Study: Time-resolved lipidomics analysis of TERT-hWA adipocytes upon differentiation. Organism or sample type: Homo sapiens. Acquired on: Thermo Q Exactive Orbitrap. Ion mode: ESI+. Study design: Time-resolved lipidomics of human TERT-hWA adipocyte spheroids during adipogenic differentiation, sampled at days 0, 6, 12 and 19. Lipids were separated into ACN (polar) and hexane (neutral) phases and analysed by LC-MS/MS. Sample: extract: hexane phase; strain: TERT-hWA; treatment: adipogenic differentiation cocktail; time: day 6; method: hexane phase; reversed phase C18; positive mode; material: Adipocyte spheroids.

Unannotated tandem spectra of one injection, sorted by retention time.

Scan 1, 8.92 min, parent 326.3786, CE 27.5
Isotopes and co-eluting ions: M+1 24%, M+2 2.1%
58.9765 1
59.0500 4
80.9485 2
88.0764 2
97.0073 5
98.9848 34
101.0966 1
116.9951 1
117.0914 2
124.9740 1
131.8849 1
141.0318 1
153.0705 1
159.0420 11
164.9211 1
174.9923 6
184.8474 1
186.2218 1
215.1527 1
235.0501 2
251.0007 1
326.3786 100

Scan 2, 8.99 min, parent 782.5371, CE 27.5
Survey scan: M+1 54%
59.9793 9
66.0830 100
84.0287 9
92.9064 9
97.0063 23
102.0647 8
155.1918 8
184.0740 47
194.8230 9
226.9532 13
353.8358 10
387.9275 10
496.9939 10

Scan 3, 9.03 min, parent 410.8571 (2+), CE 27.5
80.9486 100
87.9549 5
90.9773 47
97.0056 17
97.0091 15
99.0448 9
113.0602 16
127.0393 8
141.0548 18
148.9355 11
158.9643 32
206.8944 20
216.9231 100
226.9517 16
229.6281 6
273.9938 5
327.0784 41
343.1308 6
343.2248 6
369.1267 22
481.5303 5
787.6505 6

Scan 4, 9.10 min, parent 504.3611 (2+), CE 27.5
80.9486 9
85.1018 10
89.0604 33
96.9224 12
97.0067 28
107.0708 8
133.0863 13
151.0967 100
164.9209 11
232.8975 12
232.9084 41
242.9253 7
291.1136 7
300.8958 40
347.1773 81
403.2407 41
407.2354 10
459.3022 18
463.2993 12
714.3997 7
817.2964 7
938.2180 8

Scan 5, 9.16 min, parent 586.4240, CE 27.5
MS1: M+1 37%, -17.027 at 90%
57.0373 1
57.0708 11
58.9307 1
97.0065 3
128.9540 2
159.1123 1
161.0969 2
324.2086 2
343.1328 3
345.1495 3
362.1882 3
399.1954 4
401.2118 9
418.2516 19
455.2590 4
457.2746 12
474.2792 2
474.3143 100
511.3225 5
513.3371 20
530.3766 28
569.4001 4

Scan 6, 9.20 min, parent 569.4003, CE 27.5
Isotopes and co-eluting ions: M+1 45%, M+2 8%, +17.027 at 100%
57.0374 4
57.0707 36
97.0082 6
161.0966 12
251.9358 2
257.7532 2
288.3266 2
295.8330 2
309.1859 6
345.1493 6
363.2318 2
399.1955 8
401.2121 15
441.2448 5
455.2592 17
457.2745 37
495.3248 2
497.3065 9
501.2912 2
511.3219 20
513.3378 100
569.4008 11

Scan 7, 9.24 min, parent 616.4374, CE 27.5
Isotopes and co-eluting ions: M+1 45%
51.0281 3
57.0708 37
90.9773 3
97.0079 5
149.0965 20
158.9645 4
211.1121 4
216.9238 7
218.9203 5
226.9516 6
233.1542 6
267.1744 3
339.2328 2
347.1279 12
349.2173 4
351.2321 22
367.2276 17
403.1910 25
459.2541 56
515.3169 100
543.3832 5
571.3792 49

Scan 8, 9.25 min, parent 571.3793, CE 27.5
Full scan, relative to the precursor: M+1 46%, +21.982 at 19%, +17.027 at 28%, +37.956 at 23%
51.0282 4
57.0708 91
133.0866 4
135.0807 4
149.0964 32
177.0912 4
211.1121 7
233.1539 10
267.1750 4
291.0658 4
323.2378 3
338.2242 5
339.2326 4
347.1283 16
349.2169 7
351.2324 34
367.2275 18
403.1912 42
459.2540 88
515.3166 100
543.3849 6
571.3799 15

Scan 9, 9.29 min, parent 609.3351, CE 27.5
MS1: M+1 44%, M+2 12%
52.8948 11
56.9175 12
90.1194 11
97.0064 29
97.0091 14
105.0704 14
124.1620 11
164.9215 15
169.0556 13
178.2035 11
218.9202 12
230.7961 13
258.9250 12
307.3114 14
472.6717 13
609.3375 100

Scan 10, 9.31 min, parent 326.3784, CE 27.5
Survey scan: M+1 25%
57.0707 1
59.0500 4
62.9826 2
65.9401 6
65.9421 4
66.9384 1
85.1019 2
88.0764 2
97.0069 4
98.9848 35
101.0967 1
117.0914 1
121.0653 1
126.1323 1
159.0419 10
165.0914 1
172.2064 1
174.9928 6
183.1018 1
235.0499 2
309.1551 1
326.3787 100

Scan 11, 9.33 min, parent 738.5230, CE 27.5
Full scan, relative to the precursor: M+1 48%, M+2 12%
71.9339 2
71.9361 4
97.0078 3
479.2361 4
535.2980 5
591.3614 13
647.4238 100

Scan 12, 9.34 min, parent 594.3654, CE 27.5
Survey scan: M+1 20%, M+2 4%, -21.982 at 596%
57.0708 2
66.0387 3
66.0406 4
69.0280 1
71.0864 3
97.0057 5
97.0092 4
114.1456 1
128.9542 3
164.9214 1
280.0181 1
284.8066 2
306.1426 2
389.2102 3
534.8403 2
544.8491 1
572.5218 2
579.3467 2
594.3650 100

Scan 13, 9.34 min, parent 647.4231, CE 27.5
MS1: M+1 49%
57.0708 1
71.9339 2
71.9361 4
97.0057 1
97.0089 1
105.0632 1
204.8099 1
261.8816 1
308.3477 1
364.9776 1
367.1112 2
379.3013 1
409.0332 1
423.1731 3
453.0378 1
479.2363 7
500.9494 1
508.0090 1
535.2987 2
554.5479 1
604.7551 1
647.4236 100

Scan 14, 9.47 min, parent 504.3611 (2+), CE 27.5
88.2676 11
89.0602 18
96.9225 33
97.0069 39
151.0970 23
164.9206 15
167.0560 25
232.8971 30
232.9085 91
280.6683 11
291.1161 11
299.0626 32
300.0631 32
300.8956 81
347.1777 100
403.2394 54
407.2350 23
459.3035 13
463.2967 24
483.5372 12
691.6399 13
805.1785 12

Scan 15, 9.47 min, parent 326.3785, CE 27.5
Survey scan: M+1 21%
52.9794 1
59.0500 3
80.9484 1
82.9457 1
88.0764 1
97.0060 2
97.0087 2
98.9848 33
117.0915 3
121.0655 1
159.0421 8
164.9212 1
172.0734 1
174.0735 1
174.9927 6
183.1016 1
198.1530 1
220.1366 1
233.0371 1
235.0505 1
241.8241 1
326.3787 100

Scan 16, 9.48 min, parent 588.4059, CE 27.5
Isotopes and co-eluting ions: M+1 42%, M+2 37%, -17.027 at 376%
57.0707 15
61.0152 7
66.0077 18
66.0092 100
79.8993 8
97.0069 33
99.9406 8
115.9264 8
130.1591 9
159.0214 9
176.1040 9
372.2968 9
455.3466 9
459.2530 20
515.3150 20

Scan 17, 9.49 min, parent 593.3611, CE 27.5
65.9289 5
71.0863 5
71.9468 4
76.9695 3
97.0080 9
153.0763 4
222.2683 4
260.3015 3
305.1390 6
306.1426 5
316.7509 4
365.1966 4
524.8356 4
593.3611 100

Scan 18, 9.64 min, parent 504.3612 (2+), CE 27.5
96.9224 13
97.0067 30
124.6179 9
125.1884 10
157.5227 9
164.9206 17
167.0560 18
232.8978 16
232.9084 68
280.5204 10
299.0622 22
300.0626 25
300.8956 68
347.1774 100
403.2402 51
407.2353 22
450.5112 9
459.3029 15
463.2975 18
546.6279 10
724.8903 12
797.0848 11

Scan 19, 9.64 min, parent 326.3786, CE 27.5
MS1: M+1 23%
57.0707 1
59.0500 4
62.9826 1
78.8736 1
88.0763 2
97.0085 4
98.9848 34
101.0968 2
110.0391 1
117.0915 2
131.0455 1
159.0421 8
174.9927 7
183.1020 2
326.3787 100

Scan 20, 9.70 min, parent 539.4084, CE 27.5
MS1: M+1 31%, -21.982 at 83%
59.9342 6
66.0822 16
66.0842 23
80.9485 5
90.9773 6
91.0580 4
93.9372 4
97.0050 4
97.0080 12
118.0690 4
167.0558 8
168.0554 5
299.0623 7
300.0629 11
301.0594 15
302.0589 14
357.2019 6
371.2208 5
418.0334 4
507.5544 4
513.3368 4
539.4081 100

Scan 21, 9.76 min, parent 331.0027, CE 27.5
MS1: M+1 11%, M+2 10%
79.8837 2
80.9486 9
92.0584 2
97.0086 8
98.9848 100
100.9890 3
153.1134 2
159.0209 2
159.0421 24
174.9926 7
176.9896 10
204.9132 3
215.0834 3
216.0872 3

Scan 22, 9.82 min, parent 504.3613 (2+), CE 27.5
73.7538 9
79.2367 10
96.9225 12
97.0062 32
112.1742 12
127.5014 10
164.9207 13
232.8976 18
232.9084 77
241.7156 10
242.9268 11
243.5246 12
299.0620 18
300.8959 66
347.1773 100
403.2408 64
407.2352 19
459.3019 14
463.2976 26
519.3594 12
627.9000 11
870.2963 13

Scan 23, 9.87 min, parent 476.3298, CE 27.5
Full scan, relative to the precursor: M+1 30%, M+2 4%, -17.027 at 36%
66.0534 14
66.0553 38
89.0604 11
97.0084 11
108.0039 4
111.9464 4
120.0719 4
128.9540 6
133.0863 5
143.8118 4
164.9214 5
291.1154 16
308.1169 4
347.1779 100
403.2406 26
407.2350 21
463.2965 11

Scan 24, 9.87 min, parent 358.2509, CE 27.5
51.0101 9
90.9774 11
91.0548 100
97.0050 10
97.0079 31
98.9947 9
102.0632 9
106.0229 10
149.0239 38
159.0209 14
164.9209 46
195.1668 12
209.0820 12
215.0836 64
222.8796 18
275.1414 23

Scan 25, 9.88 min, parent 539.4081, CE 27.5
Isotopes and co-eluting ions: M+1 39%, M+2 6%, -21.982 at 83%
97.0070 13
106.1250 3
153.8628 4
163.0051 4
165.0854 4
201.2299 4
204.1310 4
214.0051 4
216.9232 8
299.0632 5
301.0586 7
302.0606 5
315.1678 4
357.2046 6
396.9924 4
397.8217 4
466.8021 4
476.4406 4
539.4086 100

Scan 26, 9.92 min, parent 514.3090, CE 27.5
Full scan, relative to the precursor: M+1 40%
57.0708 1
89.0604 1
97.0063 1
129.0552 1
133.0863 1
402.1788 1
443.2218 1
458.2444 4
499.2855 15
514.3092 100

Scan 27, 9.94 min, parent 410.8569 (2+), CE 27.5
62.9826 5
66.4099 5
66.4120 19
66.4144 6
66.4183 5
66.4198 11
66.4213 10
80.9486 83
83.6302 5
90.9773 51
97.0059 5
97.0086 8
131.0708 5
148.9356 8
158.9643 23
206.8943 16
214.5972 5
216.9230 100
226.9520 16
327.0788 42
369.1252 26
396.0752 4

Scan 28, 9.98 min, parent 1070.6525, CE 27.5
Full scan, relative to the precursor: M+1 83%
86.0845 18
90.9773 21
97.0075 100
99.0117 17
115.0976 16
158.9644 37
183.8434 16
216.9233 27
226.9521 41
350.2723 16
400.2831 19
409.8373 19
420.3738 18
513.3010 52
612.9672 21
866.9313 20

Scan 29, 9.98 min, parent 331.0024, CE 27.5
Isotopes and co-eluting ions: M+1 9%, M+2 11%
57.0707 2
80.9486 12
90.9774 2
97.0055 2
97.0083 5
98.9847 100
100.9888 3
159.0208 3
159.0420 25
174.9925 6
176.9895 8
178.9016 2
204.9132 3
210.2161 2
215.0837 3
216.0872 2
229.9007 2
269.0556 2
273.2321 2
275.1395 2
282.3439 2
311.2611 2

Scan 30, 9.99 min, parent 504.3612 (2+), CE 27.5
80.9485 20
91.4710 12
96.9223 42
97.0076 64
107.8278 12
117.5165 13
164.9210 22
186.4873 12
204.7240 12
232.8976 15
232.9084 100
272.0416 13
300.8956 65
335.9637 12
347.1774 77
403.2403 49
407.2351 26
463.2970 22
626.2676 14
685.2893 13
730.9983 13
740.9733 13

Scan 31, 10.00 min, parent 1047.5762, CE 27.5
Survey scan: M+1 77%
90.9773 3
92.9507 1
97.0081 7
158.9647 2
226.9518 2
246.0385 1
294.9468 1
342.7357 1
352.7784 1
368.8828 1
415.3575 1
436.2823 1
535.2233 2
535.2831 100
553.2913 2
576.3088 7
595.3411 19
629.0532 2
680.1852 1
822.0679 1
895.8971 1
995.0804 1

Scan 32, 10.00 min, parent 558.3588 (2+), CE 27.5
80.9485 9
82.9455 10
87.2300 8
89.0603 17
90.9773 12
97.0074 100
102.6299 8
129.9825 10
158.9645 26
168.3938 9
216.9228 13
217.9273 11
218.9201 52
224.0931 9
226.9519 55
227.9555 14
228.6226 13
254.5117 9
560.0073 9
638.2553 9
890.6417 11
1071.7128 11

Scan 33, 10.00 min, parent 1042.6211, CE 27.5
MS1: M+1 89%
90.9772 1
97.0071 7
158.9645 1
226.9519 4
362.9258 1
401.1757 2
430.9141 1
457.2383 19
513.3013 100

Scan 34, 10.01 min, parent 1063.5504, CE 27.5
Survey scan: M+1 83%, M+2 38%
90.9773 50
97.0071 86
125.1180 27
226.9517 100
307.9357 31
314.2557 31
372.1952 28
667.2180 31
763.3410 30
830.7848 38
833.6760 36
1019.8438 41

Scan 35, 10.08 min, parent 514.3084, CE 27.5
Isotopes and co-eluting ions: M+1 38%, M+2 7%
57.0707 1
97.0080 1
133.0864 1
402.1797 1
458.2436 5
499.2854 14
499.3232 1
514.3091 100

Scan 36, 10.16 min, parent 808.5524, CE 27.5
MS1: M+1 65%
90.9771 5
97.0063 7
216.9229 15
226.9519 10
233.1540 98
264.9290 6
275.1645 6
405.2424 4
461.3061 90
485.3064 14
496.2970 10
514.3083 4
541.3288 5
541.3690 100
552.3604 5
559.3805 29
570.3694 10
605.3236 5
661.3892 7
679.4006 5
717.4490 8
735.4605 7

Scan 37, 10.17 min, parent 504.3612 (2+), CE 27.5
89.0604 24
96.9225 27
97.0064 57
106.9510 25
151.0969 29
164.9205 14
174.9389 12
226.9529 16
232.8968 37
232.9084 100
242.9252 16
248.0617 12
250.7127 12
300.8963 96
347.1780 99
403.2410 54
407.2352 37
459.3009 17
519.3613 17
630.7391 12
699.4602 12
990.0217 13

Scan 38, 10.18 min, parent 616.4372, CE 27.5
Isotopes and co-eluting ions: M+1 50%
51.0282 4
57.0708 38
90.9772 8
97.0068 11
102.1286 5
133.0861 4
149.0966 13
158.9644 8
208.8910 6
211.1116 7
216.9232 15
218.9202 9
226.9519 17
233.1541 7
258.7904 3
347.1291 9
351.2321 25
367.2281 14
403.1909 27
459.2543 58
515.3168 100
571.3787 65

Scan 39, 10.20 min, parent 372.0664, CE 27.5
57.0708 44
60.0816 27
80.9486 32
82.9456 63
86.1165 25
90.9773 69
97.0066 60
97.0093 29
98.9850 63
101.0603 46
107.9674 48
111.0446 61
129.0551 100
130.0584 42
147.0654 86
148.0685 39
160.0463 29
169.1320 27
171.1020 29
174.9926 78
327.0784 61

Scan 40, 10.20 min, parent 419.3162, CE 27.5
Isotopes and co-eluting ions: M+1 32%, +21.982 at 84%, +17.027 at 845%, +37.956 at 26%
57.0708 47
71.0864 100
80.9486 11
85.1019 51
90.9774 5
97.0077 29
97.0105 5
147.8262 5
149.0237 43
164.9210 13
191.0707 5
209.0815 8
222.8799 4
257.0876 4
258.9625 4
261.0002 5
279.7433 4
323.1566 4
352.0478 4

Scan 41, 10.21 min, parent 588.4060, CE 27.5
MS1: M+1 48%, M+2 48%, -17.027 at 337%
51.0282 13
53.9972 11
57.0708 39
97.0066 37
192.8257 12
231.9171 13
233.1543 11
292.1459 13
292.1644 13
321.9942 14
403.1919 29
459.2532 54
483.1965 15
491.8224 13
515.3168 100
571.3809 60

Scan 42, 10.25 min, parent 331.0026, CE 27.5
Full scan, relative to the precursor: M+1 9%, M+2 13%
74.9432 2
80.9486 11
97.0057 8
97.0091 4
98.9848 100
115.8424 2
116.9961 2
119.1110 2
159.0208 2
159.0422 30
174.9926 7
176.9897 17
204.9139 4
215.0840 5
216.0870 3
229.2195 4
237.0479 2

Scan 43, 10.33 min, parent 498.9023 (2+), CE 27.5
80.3142 1
80.9484 2
89.0603 2
90.9773 39
97.0079 3
105.0703 4
128.9536 2
133.0862 3
158.9644 58
164.9208 3
166.8586 1
169.7311 1
211.7184 1
222.6292 1
226.9518 100
294.9395 1
312.4948 1
554.6850 1
581.1653 2
636.2628 1
917.8031 1
966.3929 1

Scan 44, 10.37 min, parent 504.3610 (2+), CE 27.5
89.0603 22
91.4112 11
96.9224 15
97.0082 32
128.9542 11
144.6707 11
151.0968 58
157.4240 10
164.9209 15
232.8971 23
232.9085 100
291.1150 14
300.8962 72
347.1776 75
403.2409 56
407.2359 29
463.2978 29
465.7651 10
665.6347 12
703.8199 14
758.0246 15
895.6829 12

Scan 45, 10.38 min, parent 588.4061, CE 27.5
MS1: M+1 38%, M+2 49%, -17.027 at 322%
57.0708 35
59.9499 24
97.0066 71
105.0707 35
149.0962 25
235.7844 26
285.8008 24
292.8410 32
472.8410 28
515.3163 100

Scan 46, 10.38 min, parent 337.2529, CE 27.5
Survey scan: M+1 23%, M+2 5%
51.0315 3
56.0384 3
57.0708 100
65.8809 23
80.9487 7
82.9458 4
89.0603 4
97.0058 10
97.0091 6
104.1168 4
112.9471 4
138.9668 4
142.1895 4
186.2264 4
225.1278 4
337.2553 6

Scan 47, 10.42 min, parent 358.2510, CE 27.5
52.0503 8
58.9296 11
91.0549 100
96.9224 19
97.0081 45
149.0237 40
159.0208 15
164.9210 50
174.9924 11
215.0839 48
222.8797 28
227.9079 11
275.1417 22

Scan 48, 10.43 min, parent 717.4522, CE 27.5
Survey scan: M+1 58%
57.0708 3
83.9008 1
90.9775 1
97.0053 2
97.0086 2
100.0712 1
117.9247 1
126.8621 1
253.0858 7
309.1487 8
337.2165 6
351.2324 2
365.2122 8
366.2202 2
388.0634 1
605.3267 3
617.1648 1
661.3901 19
699.4453 1
717.4526 100

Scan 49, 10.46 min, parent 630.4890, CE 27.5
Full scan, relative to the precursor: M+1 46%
57.0708 100
62.9616 11
67.0325 9
82.0350 10
94.0549 12
97.0062 57
97.0096 16
98.1377 10
164.9214 12
165.0911 26
167.7937 11
178.2274 11
199.1310 11
232.8971 26
232.9082 23
280.9871 11
290.8665 17
300.8954 17
392.3084 13
562.4564 13
574.4499 12
576.7141 14

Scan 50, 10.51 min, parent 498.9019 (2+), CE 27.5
80.1175 1
89.0603 3
90.9773 30
97.0078 2
105.0704 3
109.4341 1
109.8338 1
116.0056 1
116.0101 1
118.3729 1
133.0863 2
158.9644 53
186.1308 1
208.5876 1
226.9519 100
288.8564 1
430.8407 1
523.2825 1
535.7796 1
580.6774 1
592.5983 1
607.5410 1

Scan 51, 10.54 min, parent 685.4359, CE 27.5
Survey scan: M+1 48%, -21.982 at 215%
97.0076 1
685.4370 100

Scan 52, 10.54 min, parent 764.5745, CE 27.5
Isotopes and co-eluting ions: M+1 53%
60.0816 5
102.1283 100

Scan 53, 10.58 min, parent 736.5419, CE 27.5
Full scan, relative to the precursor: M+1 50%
74.0972 100
495.2672 2
551.3300 2

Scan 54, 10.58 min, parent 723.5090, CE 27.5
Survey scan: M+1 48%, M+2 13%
59.0612 8
60.0565 22
60.0817 100
61.0769 39
61.0850 6
97.0055 9
97.0090 8
228.8878 5
376.9294 3
421.6824 3
439.2026 3
440.2085 5
495.2666 30
496.2707 37
551.3287 25
552.3337 33
556.3273 3
607.3912 9
608.3955 20
612.3875 4
664.4574 8
668.4523 4

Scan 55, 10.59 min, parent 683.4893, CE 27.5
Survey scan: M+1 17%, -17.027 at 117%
97.0054 5
97.0088 9
440.2076 8
441.2105 12
442.2140 12
496.2696 27
497.2367 4
497.2736 95
498.2764 82
552.3336 13
553.3360 64
554.3393 100
556.3266 4
557.3309 9
558.3337 8
609.3990 17
610.4016 55
613.3926 7
614.3975 18
666.4653 15
669.4530 4
670.4567 8

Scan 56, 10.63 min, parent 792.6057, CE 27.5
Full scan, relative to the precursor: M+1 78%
74.0973 1
88.1128 4
97.0070 5
130.1594 100
686.4375 1

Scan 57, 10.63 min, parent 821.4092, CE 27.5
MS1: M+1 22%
67.9158 1
97.0062 7
97.0095 2
101.1348 1
110.0978 1
114.0667 1
157.0838 4
159.1247 2
581.0010 1
583.9459 1
603.8904 1
627.5198 1
685.4366 100
686.4399 2
687.4420 6
726.4586 2
745.4915 2
763.2859 1
779.0955 1

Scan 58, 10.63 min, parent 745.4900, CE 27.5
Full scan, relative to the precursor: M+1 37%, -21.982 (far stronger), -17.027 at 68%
80.9485 14
82.9456 46
83.0612 33
97.0064 13
111.0620 5
126.9651 4
250.7678 6
262.1816 4
288.9116 5
342.6767 5
431.4904 4
597.3873 5
685.4372 100
687.4431 28
741.1461 5

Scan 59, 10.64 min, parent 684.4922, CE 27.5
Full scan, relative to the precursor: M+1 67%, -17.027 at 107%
97.0057 19
97.0088 17
158.9640 11
208.8912 11
216.9231 31
218.9200 23
226.9520 27
273.2799 10
441.2101 12
443.2138 11
497.2731 60
498.2762 100
499.2793 54
553.3357 25
554.3398 93
555.3422 82
558.3317 14
610.3990 20
611.4055 72
614.3932 15
667.4688 11
671.4607 17

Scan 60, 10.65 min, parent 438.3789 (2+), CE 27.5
66.0087 34
66.0107 10
80.9486 17
89.0604 67
90.9773 8
97.0072 16
107.0710 7
107.8684 4
107.9674 11
128.9538 6
133.0863 92
149.1178 9
151.0968 8
158.9647 7
164.9212 5
177.1126 15
195.1233 12
216.9234 17
234.8943 5
239.1494 100
616.1625 5
744.2756 4
